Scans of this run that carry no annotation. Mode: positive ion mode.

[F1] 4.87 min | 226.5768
strong (>30%): 215.072 204.067
medium (5-30%): 214.053 184.114 131.978 224.078 127.112 182.042 201.014 172.024 205.109 128.039 205.064 127.077 202.928 207.047 185.957 128.061

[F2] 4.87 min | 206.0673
strong (>30%): 204.067 184.108
medium (5-30%): 84.965 149.021 203.782 190.045 187.070 82.015 206.068

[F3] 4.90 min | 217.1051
strong (>30%): 217.103 215.072 89.964
medium (5-30%): 184.110 141.993 204.048 206.070 190.056 207.095 147.098 191.005 194.789 100.988 215.045 200.954 189.010 139.031 203.972

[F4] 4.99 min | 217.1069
strong (>30%): 217.107
medium (5-30%): 178.026 203.994 168.948 179.004 204.065 212.034 158.001 177.017 183.018 84.959 99.044 113.018 128.986 199.169 134.879 215.069

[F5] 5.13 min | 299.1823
strong (>30%): 299.186
medium (5-30%): 253.179 277.121
weak (<5%): 219.020 105.073 133.098 77.005 245.149 245.179 166.936 147.079 237.032 139.108 256.243 268.069

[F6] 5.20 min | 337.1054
strong (>30%): 337.107
medium (5-30%): 335.223
weak (<5%): 190.014 230.907 324.757 163.012 335.261 170.034 190.101 335.035 335.175 123.115 275.232 331.214 230.957 299.170 135.099 169.088

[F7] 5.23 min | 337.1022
strong (>30%): 337.105
medium (5-30%): 257.051 82.944 193.139 165.973 295.014 224.041 259.066 318.117 237.074 298.110
weak (<5%): 264.095

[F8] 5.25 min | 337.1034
strong (>30%): 337.108
medium (5-30%): 335.217 214.978 280.111 285.987 246.957 284.989 243.052 314.204 335.269 335.322 139.118 335.352 99.042 208.958 265.064 318.190 155.002

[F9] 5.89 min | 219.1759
strong (>30%): 219.173
medium (5-30%): 149.076 203.114 169.033 183.021 202.117 208.112 194.981 141.090 209.035 170.948 200.134 136.099 80.949 105.073 143.072

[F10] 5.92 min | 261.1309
strong (>30%): 261.131
medium (5-30%): 227.135 220.998 204.066 205.008 149.010 231.107 193.016 121.930 209.032 233.033 118.071 170.983 183.016 202.997 131.001 131.086 223.047

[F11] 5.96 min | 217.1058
strong (>30%): 217.104
medium (5-30%): 182.107 183.024 189.941 84.961 193.011 169.986 119.036 177.009 183.108

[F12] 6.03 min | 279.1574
strong (>30%): 149.023
medium (5-30%): 206.086 237.890 194.911 167.024 204.089 223.109 233.155 85.091 224.101 121.099 251.055 254.949 150.029 277.210 279.156

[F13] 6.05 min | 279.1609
strong (>30%): 149.025
medium (5-30%): 167.033 279.163 205.086 172.027 223.096 113.134 245.970 145.019 263.137 262.982 107.088 178.085
weak (<5%): 112.975

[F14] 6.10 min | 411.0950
strong (>30%): 411.094
medium (5-30%): 274.944 376.101 350.049 191.023 223.133 192.900 274.028 115.040 255.221 382.987 117.998 341.230 225.932 186.900 264.272 341.007 144.989

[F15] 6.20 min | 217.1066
strong (>30%): 217.104
medium (5-30%): 193.002 122.079 111.121 184.100 169.986 200.115
weak (<5%): 145.046 198.163 156.040 100.990

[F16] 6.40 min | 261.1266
strong (>30%): 261.129
medium (5-30%): 216.147 245.963 159.058 217.127 211.013 245.107

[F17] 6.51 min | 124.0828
strong (>30%): 110.013 115.966

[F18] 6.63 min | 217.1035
strong (>30%): 217.105
medium (5-30%): 159.001 181.081 170.911 192.953

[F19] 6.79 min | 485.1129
strong (>30%): 485.116
medium (5-30%): 361.707 225.067 434.222 151.008 245.102 379.690 310.926 327.185 424.022 189.104 228.943 279.085 416.941 419.251 483.133 111.911 333.132

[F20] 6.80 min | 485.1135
strong (>30%): 485.112
medium (5-30%): 313.278 373.108 167.065
weak (<5%): 441.099 80.055 225.040 239.253 122.110 192.995 316.160 398.958 95.088 314.244 446.286 137.100 308.292 429.166

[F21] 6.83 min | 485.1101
strong (>30%): 485.117
medium (5-30%): 408.048 318.666 313.083 95.087 124.121 178.108 277.993 477.224 261.210 317.052 348.959 301.043 341.936 385.226 414.192 299.302 397.010

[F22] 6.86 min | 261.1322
strong (>30%): 261.128
medium (5-30%): 244.120 220.185 170.999 218.014

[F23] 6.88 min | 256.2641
strong (>30%): 256.265
medium (5-30%): 89.063 253.047 102.099 158.173 222.152 230.113
weak (<5%): 165.170 252.069 239.162 156.012 231.168

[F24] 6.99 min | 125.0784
strong (>30%): 125.077 107.060 122.041 84.959 102.989

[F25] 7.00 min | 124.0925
strong (>30%): 124.088
medium (5-30%): 123.089

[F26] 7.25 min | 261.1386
strong (>30%): 199.093 187.119 95.041 150.096 133.101 125.948 227.184 243.163

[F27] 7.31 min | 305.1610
strong (>30%): 176.127 245.062 294.678 303.307 194.092 108.073 227.064 108.040 303.103 245.727 140.002

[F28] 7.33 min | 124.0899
strong (>30%): 124.086
medium (5-30%): 123.093 124.034
weak (<5%): 123.280

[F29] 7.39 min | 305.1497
strong (>30%): 219.138 272.111 173.066 182.120 303.135 303.325 120.081 195.042 129.989 223.207 155.107 303.100

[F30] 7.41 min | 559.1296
strong (>30%): 559.128
medium (5-30%): 373.097 299.079 371.103 557.349 557.406 167.097 276.959 174.052 409.819 557.239 394.099 539.515
weak (<5%): 227.049 229.021 372.115 461.265 207.033

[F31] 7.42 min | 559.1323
strong (>30%): 559.132
medium (5-30%): 373.097 357.069
weak (<5%): 223.064 557.538 187.029 297.100 374.100 285.028 372.089 367.080 372.115 434.306 154.052 185.075 371.095 225.109 288.012

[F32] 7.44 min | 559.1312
strong (>30%): 559.134
medium (5-30%): 374.105 373.100
weak (<5%): 223.066 301.067 499.097 300.060 549.569 225.065 287.009 357.067 556.510 272.967 345.197 264.099 320.950 106.971 557.120

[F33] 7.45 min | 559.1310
strong (>30%): 559.133
medium (5-30%): 373.101 285.034 301.062 223.066
weak (<5%): 357.046 299.076 498.303 386.998 250.962 254.179 225.076 289.059 374.106 328.964 500.055 229.020 124.073

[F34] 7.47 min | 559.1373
strong (>30%): 559.130
medium (5-30%): 225.055 545.317 357.063 295.243 287.014 374.104 288.006 122.070 304.822 373.099 556.081 372.106 539.552 142.996 556.520 282.055 461.332

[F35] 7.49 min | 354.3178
strong (>30%): 331.305 354.322
medium (5-30%): 349.313 332.307 131.090 95.021 333.295 75.030 125.133 313.303 100.060 352.248 245.033 113.028 278.999 313.281 315.297 332.346

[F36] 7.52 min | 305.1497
strong (>30%): 271.079 155.019 165.020 214.085 267.167 184.910 260.995 257.113 196.141 303.191 194.078 289.140

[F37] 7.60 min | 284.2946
strong (>30%): 284.292
medium (5-30%): 128.106 229.120 133.099 167.110
weak (<5%): 257.239 143.071 242.168 263.072 271.027

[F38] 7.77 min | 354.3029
strong (>30%): 331.305
medium (5-30%): 332.303 352.221 314.284 77.008 95.020 75.027 270.990 350.318 147.077 284.093 338.339 296.286 209.155 276.243 222.095 237.226 313.295

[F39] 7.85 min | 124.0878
strong (>30%): 124.088
weak (<5%): 83.058 109.956 97.070 95.086

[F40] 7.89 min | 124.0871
strong (>30%): 124.087
weak (<5%): 80.055

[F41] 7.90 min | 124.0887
strong (>30%): 124.086
weak (<5%): 108.047 115.969 83.059 106.030

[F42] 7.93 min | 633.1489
strong (>30%): 633.152
medium (5-30%): 374.116 373.108 372.098 203.090 212.999 225.067 299.045
weak (<5%): 446.126 502.877 595.143 137.056 91.058 215.105 229.142 287.014 371.096 584.041

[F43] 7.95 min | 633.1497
strong (>30%): 633.151
medium (5-30%): 373.098 371.100 357.069 223.064 372.101 224.066
weak (<5%): 355.076 225.042 267.015 374.107 356.074 299.076 373.148 225.064 227.038 591.008 578.225

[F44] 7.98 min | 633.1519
strong (>30%): 633.147
medium (5-30%): 371.097 356.073 373.100 225.063
weak (<5%): 227.038 373.066 630.482 224.062 302.052 285.012 358.069 299.061 374.106 357.090 300.048 223.078 223.060

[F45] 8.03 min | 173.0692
strong (>30%): 132.087 87.032 154.964

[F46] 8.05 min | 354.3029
strong (>30%): 331.306 313.297
medium (5-30%): 349.317 117.075 332.305 95.016 139.150 293.150 314.292 131.083 83.083 283.262 311.007 96.015 116.051 245.022 93.036 147.085

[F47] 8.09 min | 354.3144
strong (>30%): 331.303 354.318
medium (5-30%): 117.075 332.305 349.315 333.300 313.292 77.007 121.066 131.087 147.093 99.064 314.279 111.125 135.086 197.079 111.064 269.182

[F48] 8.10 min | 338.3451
strong (>30%): 321.311 114.090 282.276 321.220 257.271 293.081 141.923 198.179 265.262 195.095 241.080 145.121 322.329 336.345 98.098 303.306 322.271 141.130

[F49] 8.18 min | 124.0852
strong (>30%): 124.087
weak (<5%): 84.057 84.045

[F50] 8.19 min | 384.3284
strong (>30%): 384.329
medium (5-30%): 368.384 338.345 321.299 217.196 350.376 338.378 137.058 270.155 97.088 143.013 382.287 123.041 291.164 341.097 382.235 207.988 323.148

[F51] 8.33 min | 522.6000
strong (>30%): 522.598 481.282
medium (5-30%): 507.421 483.289 508.423 235.052 272.129 270.316 455.311 135.046 322.192 80.943 218.135 273.130 520.363 331.285 459.287
weak (<5%): 115.966

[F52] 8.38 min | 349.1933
strong (>30%): 347.162 347.127 101.062 237.111 155.177 333.261 243.847 151.094

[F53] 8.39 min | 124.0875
strong (>30%): 124.087
weak (<5%): 83.060

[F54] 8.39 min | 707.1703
strong (>30%): 707.167
medium (5-30%): 285.008 372.107 359.030 371.106 355.076 280.330 374.097 173.160 628.924 482.749 447.134
weak (<5%): 299.233 301.069 673.182 705.590 291.030 323.208

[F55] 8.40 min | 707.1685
strong (>30%): 707.171
medium (5-30%): 373.098 225.042 704.660 355.073 448.111 223.062 371.102 375.099 286.012
weak (<5%): 298.083 300.059 299.067 224.063 297.087 447.120 465.147 374.101

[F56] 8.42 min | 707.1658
strong (>30%): 707.170
medium (5-30%): 300.057 299.086 431.077 225.040 373.103 371.106 266.018 447.128
weak (<5%): 361.030 446.125 223.064 375.091 356.066 429.092 393.327 372.100 705.209

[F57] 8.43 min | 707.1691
strong (>30%): 707.171
medium (5-30%): 373.096 287.006 297.078 371.109 184.074 225.053 355.073 224.058 299.064 446.130
weak (<5%): 375.088 478.265 149.043 304.025 348.069 357.068 544.182

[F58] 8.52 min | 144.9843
strong (>30%): 121.965
medium (5-30%): 144.986 123.966 131.960 103.083
weak (<5%): 134.979 132.965

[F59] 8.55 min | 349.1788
strong (>30%): 211.063 113.057 231.055 333.154 123.039 329.235 347.198 347.260 267.097 291.114

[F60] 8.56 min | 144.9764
strong (>30%): 121.965 144.980
medium (5-30%): 131.960 85.066 99.050
weak (<5%): 98.952 135.979

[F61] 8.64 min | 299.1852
strong (>30%): 299.185 253.182
medium (5-30%): 231.128 271.145 89.061 145.103 87.036 156.084 174.974 214.187 223.133 254.199 254.155 184.888 210.893 233.900 297.163

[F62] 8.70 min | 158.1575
strong (>30%): 158.155
medium (5-30%): 115.964 117.963

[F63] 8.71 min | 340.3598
strong (>30%): 338.340 340.355 321.318
medium (5-30%): 282.289 153.128 184.172 215.121 83.087 269.268 338.089 207.207 233.224 254.262 122.105 338.303 170.161 114.092 151.145

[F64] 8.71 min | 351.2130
strong (>30%): 349.183
medium (5-30%): 351.211 137.968 333.214 199.081 223.171 349.285 185.045
weak (<5%): 293.168 344.806

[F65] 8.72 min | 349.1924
strong (>30%): 347.249 347.142

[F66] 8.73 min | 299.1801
strong (>30%): 299.181
medium (5-30%): 284.168 283.176 253.160 85.103 157.105 167.993 297.177 283.129 284.056

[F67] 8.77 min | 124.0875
strong (>30%): 124.087
weak (<5%): 83.061 84.048 98.062 107.059

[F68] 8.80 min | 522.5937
strong (>30%): 522.597
medium (5-30%): 507.425 149.048 190.903
weak (<5%): 191.897 209.935 217.104 520.581 403.248 508.443 138.026 192.903 366.975 185.035 308.238 355.099 405.271 465.423

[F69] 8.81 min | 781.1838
strong (>30%): 781.190
medium (5-30%): 190.902 373.105 300.066 223.043 371.105 80.947 448.118 769.813 778.324 430.097 301.059 115.080 207.064 337.110 357.073 355.069 249.994

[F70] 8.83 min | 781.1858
strong (>30%): 781.187
medium (5-30%): 355.077 372.101 299.058 447.115 300.062 615.131 301.062 311.168 360.025 223.062 446.118 505.107 616.387 159.063 209.005 225.047 287.003

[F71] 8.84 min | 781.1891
strong (>30%): 781.189
medium (5-30%): 373.104 167.057 372.103 360.029 356.070 283.117 580.107 299.061 355.067 609.299 494.897 125.095 609.432 185.068 297.085 329.292 401.731

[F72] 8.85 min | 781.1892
strong (>30%): 781.192
medium (5-30%): 371.094 355.076 299.060 373.096 223.061 124.939 360.026 400.737 357.068 363.203 520.158 445.117 276.942 455.040 127.082 173.081 661.441

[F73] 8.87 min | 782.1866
strong (>30%): 782.194
medium (5-30%): 372.103 547.835 356.066 431.106 270.106 374.102 767.627 248.994 339.138 355.077 241.105 299.069 716.471 371.100 445.096 173.114 323.150

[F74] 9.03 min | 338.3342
strong (>30%): 128.106 303.286 97.100 322.293 322.318 162.892 321.313 336.187 107.089 186.881 261.249 283.307 109.101 111.115 323.236 125.000 230.929 118.083
